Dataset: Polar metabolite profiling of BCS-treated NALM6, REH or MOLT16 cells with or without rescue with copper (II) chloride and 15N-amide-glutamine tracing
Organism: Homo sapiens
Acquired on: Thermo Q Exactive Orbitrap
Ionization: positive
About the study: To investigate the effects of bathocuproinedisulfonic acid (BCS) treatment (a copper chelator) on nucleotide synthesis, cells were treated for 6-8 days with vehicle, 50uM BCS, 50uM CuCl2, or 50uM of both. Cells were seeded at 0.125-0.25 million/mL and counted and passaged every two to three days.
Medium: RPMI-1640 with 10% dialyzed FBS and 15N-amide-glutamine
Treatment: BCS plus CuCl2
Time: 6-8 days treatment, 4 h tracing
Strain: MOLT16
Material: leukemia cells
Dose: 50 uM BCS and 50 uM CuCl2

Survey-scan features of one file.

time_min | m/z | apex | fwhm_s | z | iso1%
8.09 | 124.083 | 9.8e5 | 22 | - | -
8.12 | 166.053 | 6.2e6 | 9 | 1 | 6
8.19 | 225.048 | 1.9e6 | 10 | 1 | 10
8.19 | 122.072 | 1.7e6 | 52 | - | -
8.19 | 121.040 | 1.1e6 | 9 | - | -
8.22 | 203.067 | 5.4e7 | 13 | 1 | 8
8.22 | 185.056 | 2.0e7 | 15 | 1 | 8
8.22 | 167.045 | 8.8e6 | 15 | 1 | 9
8.22 | 155.045 | 2.4e6 | 16 | 1 | 6
8.24 | 187.072 | 1.6e6 | 10 | - | -
8.27 | 98.071 | 3.4e7 | 6 | - | -
8.27 | 178.071 | 4.1e6 | 13 | 1 | 7
8.29 | 205.068 | 1.5e6 | 12 | - | -
8.31 | 85.076 | 2.0e7 | 12 | - | -
8.31 | 323.011 | 3.7e6 | 12 | 1 | 8
8.31 | 87.092 | 3.0e6 | 16 | - | -
8.31 | 101.071 | 2.6e6 | 22 | - | -
8.31 | 250.092 | 2.1e6 | 78 | 1 | 11
8.31 | 294.081 | 1.1e6 | 59 | - | -
8.34 | 192.051 | 4.5e7 | 19 | 1 | 7
8.34 | 217.082 | 3.2e6 | 12 | 1 | 8
8.34 | 319.004 | 3.2e6 | 13 | 1 | 12
8.34 | 293.097 | 1.3e6 | 28 | 1 | 12
8.34 | 218.066 | 1.1e6 | 15 | - | -
8.34 | 236.076 | 1.1e6 | 13 | - | -
8.36 | 103.087 | 5.7e6 | 12 | - | -
8.44 | 98.071 | 6.4e7 | 6 | 1 | 5
8.44 | 81.045 | 3.7e6 | 6 | - | -
8.44 | 99.079 | 3.6e6 | 6 | - | -
8.44 | 100.063 | 3.5e6 | 6 | - | -
8.44 | 85.040 | 2.1e6 | 6 | - | -
8.46 | 202.035 | 5.4e6 | 13 | 1 | 8
8.49 | 124.082 | 1.1e6 | 21 | - | -
8.51 | 124.082 | 1.4e6 | 15 | - | -
8.54 | 124.083 | 1.5e6 | 19 | - | -
8.56 | 219.097 | 4.3e6 | 15 | 1 | 7
8.56 | 257.076 | 2.5e6 | 24 | - | -
8.56 | 304.065 | 1.2e6 | 12 | - | -
8.56 | 263.086 | 1.2e6 | 15 | - | -
8.56 | 232.042 | 1.0e6 | 15 | - | -
8.58 | 148.061 | 1.1e6 | 22 | - | -
8.61 | 124.087 | 2.5e8 | 32 | - | -
8.61 | 212.095 | 4.7e6 | 12 | 1 | 7
8.61 | 163.098 | 3.5e6 | 82 | - | -
8.61 | 713.063 | 2.0e6 | 9 | - | -
8.61 | 139.074 | 1.9e6 | 13 | - | -
8.61 | 715.060 | 1.9e6 | 9 | - | -
8.61 | 174.040 | 1.8e6 | 29 | - | -
8.61 | 711.066 | 1.7e6 | 9 | - | -
8.61 | 123.079 | 1.6e6 | 13 | - | -
8.61 | 147.029 | 1.1e6 | 9 | - | -
8.61 | 717.057 | 1.0e6 | 9 | - | -
8.66 | 99.079 | 3.9e6 | 10 | - | -
8.66 | 81.045 | 3.5e6 | 13 | - | -
8.66 | 99.075 | 2.9e6 | 10 | - | -
8.66 | 85.040 | 1.8e6 | 13 | - | -
8.68 | 204.070 | 1.3e6 | 16 | - | -
8.68 | 106.086 | 1.2e6 | 18 | - | -
8.71 | 120.066 | 1.9e7 | 12 | 1 | 5
8.71 | 125.076 | 5.4e6 | 12 | - | -
8.71 | 133.069 | 3.7e6 | 16 | - | -
8.71 | 102.055 | 3.6e6 | 21 | - | -
8.71 | 86.060 | 1.9e6 | 13 | - | -
8.71 | 74.097 | 1.8e6 | 25 | - | -
8.71 | 74.060 | 1.7e6 | 13 | - | -
8.76 | 85.076 | 1.6e7 | 6 | 1 | 6
8.76 | 87.092 | 4.0e6 | 24 | - | -
8.78 | 132.066 | 6.0e7 | 16 | - | -
8.78 | 441.162 | 1.1e7 | 10 | 1 | 18
8.78 | 233.076 | 4.6e6 | 15 | 1 | 9
8.78 | 112.087 | 4.1e6 | 15 | - | -
8.78 | 128.118 | 3.9e6 | 7 | - | -
8.78 | 215.066 | 1.4e6 | 15 | - | -
8.78 | 336.087 | 1.1e6 | 21 | - | -
8.78 | 225.048 | 9.9e5 | 13 | - | -
8.81 | 258.109 | 1.7e8 | 12 | 1 | 9
8.81 | 280.091 | 2.4e6 | 12 | 1 | 8
8.81 | 184.074 | 1.5e6 | 12 | - | -
8.85 | 100.063 | 3.4e6 | 6 | - | -
8.85 | 149.082 | 1.5e6 | 10 | 1 | 11
8.88 | 98.071 | 5.7e7 | 10 | - | -
8.88 | 140.082 | 5.1e6 | 119 | 1 | 7
8.88 | 124.083 | 1.8e6 | 30 | - | -
8.90 | 85.076 | 1.2e7 | 6 | - | -
8.93 | 103.087 | 8.5e6 | 13 | - | -
8.93 | 94.062 | 1.6e6 | 9 | - | -
8.95 | 112.087 | 2.9e6 | 12 | - | -
8.95 | 179.093 | 2.6e6 | 57 | - | -
8.95 | 89.071 | 1.1e6 | 15 | - | -
8.98 | 98.071 | 6.7e7 | 9 | 1 | 4
8.98 | 99.079 | 4.4e6 | 7 | 1 | 4
8.98 | 81.045 | 3.6e6 | 7 | - | -
8.98 | 85.040 | 2.0e6 | 7 | - | -
8.98 | 167.093 | 1.2e6 | 104 | - | -
9.00 | 101.071 | 4.8e6 | 13 | - | -
9.00 | 100.063 | 3.2e6 | 9 | - | -
9.00 | 111.092 | 2.8e6 | 9 | - | -
9.00 | 119.082 | 2.1e6 | 13 | - | -
9.03 | 170.058 | 3.1e6 | 10 | 1 | 4
9.03 | 345.055 | 9.7e5 | 10 | - | -
9.08 | 131.047 | 8.9e6 | 7 | - | -
9.08 | 104.107 | 6.0e6 | 6 | - | -
9.08 | 126.103 | 5.2e6 | 10 | - | -
9.08 | 142.098 | 1.3e6 | 99 | - | -
9.08 | 128.082 | 9.7e5 | 119 | - | -
9.08 | 169.109 | 9.5e5 | 27 | - | -
9.10 | 148.074 | 9.8e7 | 7 | - | -
9.10 | 103.087 | 6.6e6 | 6 | - | -
9.10 | 124.083 | 1.9e6 | 32 | - | -
9.10 | 178.109 | 1.7e6 | 124 | - | -
9.13 | 85.076 | 8.7e6 | 13 | - | -
9.13 | 124.083 | 2.0e6 | 37 | - | -
9.15 | 664.115 | 3.8e6 | 16 | - | -
9.18 | 84.044 | 1.3e7 | 4 | 1 | 5
9.18 | 284.069 | 1.2e7 | 7 | 1 | 9
9.18 | 132.066 | 6.5e6 | 6 | 1 | 6
9.18 | 126.103 | 5.5e6 | 9 | - | -
9.18 | 137.082 | 2.7e6 | 129 | 1 | 7
9.18 | 203.067 | 2.0e6 | 6 | - | -
9.18 | 116.071 | 1.8e6 | 9 | - | -
9.18 | 154.098 | 1.4e6 | 25 | - | -
9.18 | 155.093 | 1.2e6 | 110 | - | -
9.18 | 150.103 | 1.2e6 | 7 | - | -
9.18 | 127.087 | 1.1e6 | 18 | - | -
9.18 | 249.108 | 1.0e6 | 29 | - | -
9.20 | 148.074 | 3.0e8 | 9 | 1 | 6
9.20 | 147.077 | 7.7e6 | 9 | 1 | 8
9.20 | 102.068 | 4.9e6 | 12 | - | -
9.20 | 174.089 | 1.1e6 | 12 | - | -
9.20 | 270.090 | 1.0e6 | 6 | 1 | 22
9.22 | 124.087 | 2.5e8 | 52 | 1 | 7
9.22 | 130.050 | 2.1e8 | 15 | 1 | 0
9.22 | 98.071 | 7.4e7 | 12 | - | -
9.22 | 131.047 | 5.6e7 | 15 | - | -
9.22 | 131.053 | 1.1e7 | 10 | 1 | 2
9.22 | 85.076 | 9.2e6 | 6 | - | -
9.22 | 171.077 | 6.5e6 | 13 | 1 | 10
9.22 | 87.092 | 4.3e6 | 4 | - | -
9.22 | 125.084 | 2.6e6 | 82 | 1 | 8
9.22 | 85.040 | 1.8e6 | 10 | - | -
9.22 | 196.120 | 1.7e6 | 81 | - | -
9.22 | 83.060 | 1.7e6 | 137 | - | -
9.22 | 97.076 | 1.0e6 | 24 | - | -
9.25 | 148.080 | 1.9e6 | 9 | - | -
9.25 | 148.079 | 1.3e6 | 16 | - | -
9.27 | 124.091 | 1.7e6 | 40 | - | -
9.27 | 130.045 | 1.1e6 | 15 | - | -
9.27 | 130.054 | 1.0e6 | 12 | 1 | 16
9.30 | 99.079 | 4.6e6 | 7 | - | -
9.30 | 100.063 | 4.2e6 | 12 | - | -
9.30 | 361.056 | 4.1e6 | 16 | 1 | 14
9.30 | 81.045 | 3.1e6 | 10 | - | -
9.30 | 99.075 | 3.1e6 | 10 | - | -
9.30 | 132.050 | 2.6e6 | 15 | 1 | 13
9.30 | 153.077 | 2.1e6 | 16 | - | -
9.30 | 85.040 | 1.7e6 | 7 | - | -
9.30 | 139.074 | 1.7e6 | 12 | - | -
9.30 | 99.055 | 1.5e6 | 24 | - | -
9.30 | 149.082 | 1.4e6 | 7 | - | -
9.30 | 111.067 | 1.1e6 | 12 | - | -
9.32 | 233.076 | 2.3e6 | 16 | - | -
9.32 | 232.081 | 1.1e6 | 19 | - | -
9.35 | 84.044 | 8.6e6 | 7 | - | -
9.35 | 261.107 | 2.2e6 | 19 | 1 | 13
9.35 | 218.066 | 2.2e6 | 26 | 1 | 13
9.35 | 394.077 | 1.4e6 | 13 | 1 | 11
9.35 | 368.081 | 1.0e6 | 15 | 1 | 16
9.37 | 133.061 | 6.4e7 | 10 | 1 | 5
9.37 | 177.040 | 1.1e7 | 22 | 1 | 8
9.37 | 87.055 | 5.5e6 | 10 | - | -
9.37 | 194.066 | 2.0e6 | 21 | - | -
9.37 | 116.034 | 1.9e6 | 10 | - | -
9.37 | 120.066 | 1.2e6 | 12 | - | -
9.37 | 134.058 | 1.0e6 | 10 | - | -
9.37 | 95.013 | 9.5e5 | 21 | - | -
9.40 | 141.018 | 2.1e6 | 22 | 1 | 6
9.42 | 263.086 | 1.4e7 | 13 | 1 | 12
9.42 | 129.018 | 1.7e6 | 22 | - | -
9.42 | 245.076 | 1.6e6 | 6 | - | -
9.42 | 206.066 | 1.6e6 | 22 | - | -
9.42 | 174.040 | 1.5e6 | 26 | - | -
9.47 | 106.050 | 3.7e6 | 6 | - | -
9.47 | 104.071 | 1.2e6 | 6 | - | -
9.49 | 192.051 | 2.5e6 | 23 | 1 | 9
9.49 | 191.067 | 2.2e6 | 13 | 1 | 6
9.49 | 210.061 | 9.8e5 | 15 | - | -
9.52 | 333.085 | 1.2e7 | 21 | 1 | 9
9.52 | 99.079 | 3.8e6 | 4 | - | -
9.52 | 347.071 | 3.0e6 | 10 | 1 | 14
9.52 | 294.081 | 2.8e6 | 7 | 1 | 9
9.52 | 224.076 | 2.8e6 | 7 | 1 | 8
9.52 | 383.038 | 2.6e6 | 19 | 1 | 11
9.52 | 257.076 | 2.1e6 | 13 | 1 | 9
9.52 | 378.082 | 1.8e6 | 23 | - | -
9.52 | 250.092 | 1.5e6 | 6 | - | -
9.52 | 336.089 | 1.3e6 | 19 | - | -
9.52 | 360.060 | 1.3e6 | 6 | - | -
9.52 | 329.060 | 1.0e6 | 12 | - | -
9.54 | 130.050 | 8.0e7 | 18 | - | -
9.57 | 99.079 | 3.3e6 | 4 | - | -
9.59 | 124.082 | 1.6e6 | 10 | - | -
9.62 | 148.061 | 2.5e8 | 6 | 1 | 0
9.62 | 84.044 | 1.6e7 | 6 | 1 | 4
9.62 | 149.064 | 1.5e7 | 6 | 1 | 2
9.62 | 106.050 | 9.0e6 | 6 | 1 | 3
9.62 | 154.074 | 7.1e6 | 6 | - | -
9.62 | 104.107 | 3.6e6 | 6 | - | -
9.62 | 74.097 | 2.9e6 | 4 | - | -
9.62 | 111.092 | 1.8e6 | 10 | - | -
9.62 | 76.039 | 1.4e6 | 7 | - | -
9.62 | 110.057 | 1.1e6 | 7 | - | -
9.62 | 88.076 | 1.1e6 | 28 | - | -
9.64 | 184.074 | 1.8e8 | 16 | - | -
9.64 | 216.063 | 2.3e6 | 12 | 1 | 10
9.64 | 118.086 | 1.6e6 | 6 | - | -
9.64 | 136.064 | 1.4e6 | 13 | - | -
9.64 | 186.078 | 1.3e6 | 16 | - | -
9.66 | 367.138 | 4.3e6 | 9 | 1 | 14
9.66 | 206.055 | 2.2e6 | 15 | - | -
9.66 | 125.000 | 1.7e6 | 10 | - | -
9.69 | 98.071 | 5.7e7 | 6 | 1 | 4
9.69 | 100.063 | 3.7e6 | 9 | - | -
9.69 | 87.092 | 3.5e6 | 9 | - | -
9.69 | 101.071 | 1.8e6 | 18 | - | -
9.69 | 124.083 | 1.5e6 | 6 | - | -
9.71 | 103.087 | 1.7e6 | 15 | - | -
9.74 | 162.076 | 1.7e7 | 24 | 1 | 7
9.74 | 185.077 | 9.2e6 | 16 | - | -
9.74 | 180.087 | 6.9e6 | 10 | - | -
9.74 | 102.055 | 5.7e6 | 9 | - | -
9.74 | 262.050 | 3.9e6 | 22 | 1 | 4
9.74 | 399.143 | 3.7e6 | 16 | 1 | 14
9.74 | 131.047 | 3.1e6 | 10 | - | -
9.74 | 144.066 | 1.9e6 | 16 | - | -
9.74 | 184.066 | 1.2e6 | 15 | - | -
9.74 | 184.082 | 1.0e6 | 16 | - | -
9.74 | 220.081 | 9.8e5 | 16 | - | -
9.76 | 148.073 | 1.4e7 | 10 | 1 | 7
9.76 | 74.097 | 1.2e6 | 10 | - | -
9.79 | 88.039 | 3.1e6 | 7 | - | -
9.81 | 134.045 | 2.3e7 | 13 | 1 | 5
9.81 | 139.055 | 1.9e6 | 13 | - | -
9.81 | 116.034 | 1.5e6 | 13 | - | -
9.84 | 263.087 | 9.0e6 | 15 | 1 | 9
9.84 | 688.130 | 1.6e6 | 12 | 1 | 29
9.86 | 98.071 | 4.2e7 | 6 | - | -
9.86 | 99.079 | 3.3e6 | 19 | - | -
9.86 | 163.098 | 2.0e6 | 6 | - | -
9.86 | 81.045 | 1.9e6 | 7 | - | -
9.86 | 153.077 | 9.9e5 | 6 | - | -
9.91 | 84.044 | 2.2e6 | 10 | - | -
9.93 | 505.070 | 7.2e7 | 12 | 1 | 20
9.93 | 508.073 | 8.3e6 | 12 | 1 | 17
9.93 | 165.088 | 4.1e6 | 28 | - | -
9.93 | 321.091 | 3.9e6 | 12 | - | -
9.93 | 527.052 | 3.1e6 | 13 | 1 | 20
9.93 | 156.077 | 3.1e6 | 41 | 1 | 7
9.93 | 322.088 | 2.0e6 | 10 | 1 | 11
9.93 | 88.039 | 1.5e6 | 7 | - | -
9.93 | 419.081 | 1.4e6 | 12 | 1 | 16
9.93 | 306.074 | 1.3e6 | 12 | 1 | 13
9.93 | 173.021 | 1.2e6 | 10 | - | -
9.93 | 261.071 | 1.1e6 | 13 | - | -
9.96 | 125.091 | 5.4e6 | 10 | - | -
9.96 | 477.080 | 4.5e6 | 18 | - | -
9.98 | 120.066 | 2.4e6 | 13 | - | -
10.03 | 124.087 | 1.5e8 | 9 | 1 | 7
10.03 | 98.071 | 3.8e7 | 4 | - | -
10.03 | 140.082 | 2.3e6 | 9 | - | -
10.03 | 163.098 | 1.7e6 | 10 | - | -
10.03 | 81.045 | 1.5e6 | 4 | - | -
10.03 | 137.082 | 9.9e5 | 10 | - | -
10.11 | 250.091 | 4.1e6 | 18 | 1 | 9
10.11 | 131.047 | 2.2e6 | 19 | - | -
10.11 | 275.087 | 1.5e6 | 37 | 1 | 15
10.13 | 118.086 | 2.2e6 | 13 | - | -
10.13 | 302.086 | 1.1e6 | 12 | 1 | 12
10.13 | 158.154 | 9.9e5 | 47 | - | -
10.13 | 166.077 | 9.7e5 | 16 | - | -
10.20 | 166.071 | 3.0e8 | 15 | 1 | 5
10.20 | 120.066 | 6.7e6 | 13 | 1 | 5
10.20 | 608.089 | 4.1e6 | 15 | 1 | 36
10.20 | 320.107 | 2.7e6 | 13 | 1 | 10
10.20 | 257.076 | 2.3e6 | 31 | - | -
10.20 | 428.035 | 2.0e6 | 19 | 1 | 14
10.20 | 204.087 | 1.8e6 | 15 | - | -
10.20 | 459.070 | 1.3e6 | 29 | 1 | 20
10.20 | 167.068 | 1.2e6 | 15 | - | -
10.20 | 138.055 | 1.1e6 | 12 | - | -
10.23 | 98.071 | 2.6e7 | 4 | - | -
10.25 | 124.087 | 1.3e8 | 4 | - | -
10.25 | 85.076 | 1.7e6 | 9 | - | -
10.28 | 224.076 | 2.8e6 | 25 | 1 | 9
10.28 | 230.065 | 2.0e6 | 13 | - | -
10.28 | 266.086 | 9.7e5 | 21 | - | -
10.30 | 210.061 | 2.5e7 | 15 | 1 | 7
10.30 | 192.051 | 2.1e7 | 15 | 1 | 7
10.30 | 402.086 | 1.1e7 | 9 | 1 | 13
10.30 | 293.097 | 9.6e6 | 15 | 1 | 11
10.30 | 174.040 | 5.5e6 | 18 | 1 | 7
10.30 | 212.095 | 4.0e6 | 38 | - | -
10.30 | 407.042 | 3.2e6 | 12 | - | -
10.30 | 239.066 | 2.9e6 | 19 | 1 | 12
10.30 | 322.075 | 2.8e6 | 15 | - | -
10.30 | 384.076 | 2.8e6 | 12 | - | -
10.30 | 228.071 | 2.5e6 | 13 | - | -
10.30 | 347.071 | 2.2e6 | 35 | - | -
10.30 | 251.087 | 2.1e6 | 6 | - | -
10.30 | 329.060 | 2.1e6 | 35 | 1 | 15
10.30 | 149.064 | 1.9e6 | 21 | - | -
10.30 | 428.083 | 1.9e6 | 16 | 1 | 15
10.30 | 294.081 | 1.7e6 | 21 | 1 | 11
10.30 | 278.086 | 1.7e6 | 21 | 1 | 12
10.30 | 156.029 | 1.6e6 | 9 | - | -
10.30 | 446.093 | 1.5e6 | 15 | 1 | 14
10.30 | 276.070 | 1.3e6 | 21 | - | -
10.30 | 157.013 | 1.3e6 | 9 | - | -
10.30 | 128.034 | 1.2e6 | 18 | - | -
10.30 | 304.065 | 1.1e6 | 21 | - | -
10.30 | 203.067 | 1.1e6 | 13 | - | -
10.30 | 303.081 | 1.1e6 | 15 | - | -
10.30 | 190.035 | 1.0e6 | 19 | - | -
10.30 | 236.076 | 9.6e5 | 19 | - | -
10.30 | 106.050 | 9.6e5 | 15 | - | -
10.33 | 98.071 | 3.1e7 | 4 | - | -
10.33 | 385.060 | 1.5e6 | 12 | - | -
10.33 | 153.077 | 1.1e6 | 12 | - | -
10.35 | 233.026 | 9.9e6 | 15 | 1 | 6
10.35 | 350.070 | 3.1e6 | 15 | - | -
10.35 | 171.149 | 2.8e6 | 385 | - | -
10.35 | 146.045 | 1.3e6 | 15 | - | -
10.38 | 191.067 | 6.5e6 | 15 | 1 | 6
10.38 | 296.096 | 2.3e6 | 15 | - | -
10.38 | 231.097 | 1.7e6 | 13 | - | -
10.38 | 366.065 | 1.5e6 | 16 | 1 | 13
10.38 | 340.086 | 1.2e6 | 13 | - | -
10.38 | 213.048 | 1.1e6 | 13 | - | -
10.38 | 131.034 | 9.8e5 | 19 | - | -
10.45 | 148.061 | 1.6e7 | 7 | - | -
10.45 | 204.050 | 9.2e6 | 9 | 1 | 7
10.45 | 226.056 | 2.9e6 | 7 | 1 | 7
10.45 | 208.045 | 2.3e6 | 16 | 1 | 6
10.45 | 142.027 | 2.3e6 | 12 | - | -
10.45 | 291.081 | 1.6e6 | 12 | - | -
10.45 | 164.056 | 1.4e6 | 10 | - | -
10.45 | 168.029 | 1.3e6 | 6 | - | -
10.45 | 332.060 | 1.1e6 | 13 | - | -
10.50 | 98.071 | 8.9e6 | 6 | - | -
10.52 | 74.097 | 3.4e6 | 7 | 1 | 5
10.52 | 104.107 | 1.4e6 | 7 | - | -
10.52 | 179.093 | 1.2e6 | 10 | - | -
10.52 | 83.060 | 1.1e6 | 9 | - | -
10.55 | 124.087 | 1.5e8 | 7 | 1 | 7
10.57 | 100.063 | 1.6e6 | 10 | - | -
10.57 | 99.075 | 1.2e6 | 10 | - | -
10.60 | 231.011 | 9.3e6 | 6 | 1 | 6
10.60 | 263.123 | 2.6e6 | 7 | 1 | 12
10.60 | 314.107 | 1.7e6 | 9 | 1 | 13
10.60 | 390.063 | 1.4e6 | 7 | 1 | 14
10.60 | 337.087 | 1.4e6 | 7 | 1 | 12
10.65 | 99.079 | 2.5e6 | 12 | - | -
10.67 | 98.071 | 2.8e7 | 7 | - | -
10.67 | 85.076 | 3.4e6 | 4 | - | -
10.67 | 87.092 | 2.3e6 | 4 | - | -
10.67 | 140.082 | 1.8e6 | 16 | - | -
10.67 | 163.098 | 1.2e6 | 6 | - | -
10.67 | 81.045 | 1.1e6 | 10 | - | -
10.74 | 148.061 | 3.9e6 | 15 | - | -
10.77 | 230.027 | 1.1e6 | 15 | 1 | 7
10.79 | 124.087 | 7.4e7 | 4 | - | -
10.84 | 347.071 | 3.5e6 | 15 | 1 | 12
10.84 | 369.052 | 2.1e6 | 13 | 1 | 12
10.89 | 489.085 | 1.2e6 | 12 | 1 | 19
10.94 | 124.087 | 9.9e7 | 6 | - | -
10.99 | 340.086 | 3.9e6 | 25 | 1 | 12
10.99 | 391.097 | 3.4e6 | 16 | - | -
10.99 | 261.071 | 1.4e6 | 16 | 1 | 9
11.02 | 348.055 | 3.6e6 | 15 | 1 | 15
11.02 | 250.092 | 1.6e6 | 24 | 1 | 11
11.06 | 210.061 | 1.5e7 | 12 | 1 | 6
11.06 | 304.065 | 1.7e6 | 15 | 1 | 12
11.09 | 570.998 | 3.7e6 | 16 | 1 | 26
11.09 | 584.088 | 1.3e6 | 16 | 1 | 27
11.11 | 508.003 | 1.8e7 | 16 | 1 | 12
11.11 | 529.972 | 7.1e6 | 16 | 1 | 25
11.11 | 737.992 | 4.3e6 | 15 | 1 | 33
11.11 | 405.008 | 1.7e6 | 15 | - | -
11.11 | 291.129 | 1.2e6 | 15 | 1 | 13
11.14 | 365.081 | 1.0e7 | 25 | 1 | 14
11.14 | 226.056 | 4.9e6 | 18 | 1 | 6
11.14 | 136.062 | 3.3e6 | 43 | 1 | 5
11.14 | 334.089 | 1.9e6 | 15 | 1 | 12
11.16 | 212.095 | 4.3e6 | 67 | - | -
11.16 | 124.087 | 2.1e6 | 6 | - | -
11.19 | 231.011 | 5.5e6 | 31 | - | -
11.38 | 247.056 | 3.6e6 | 13 | 1 | 9
11.48 | 124.087 | 3.1e6 | 6 | - | -
11.51 | 305.097 | 2.6e6 | 12 | 1 | 11
11.51 | 327.079 | 1.7e6 | 13 | 1 | 11
11.51 | 242.641 | 1.2e6 | 18 | 2 | 24
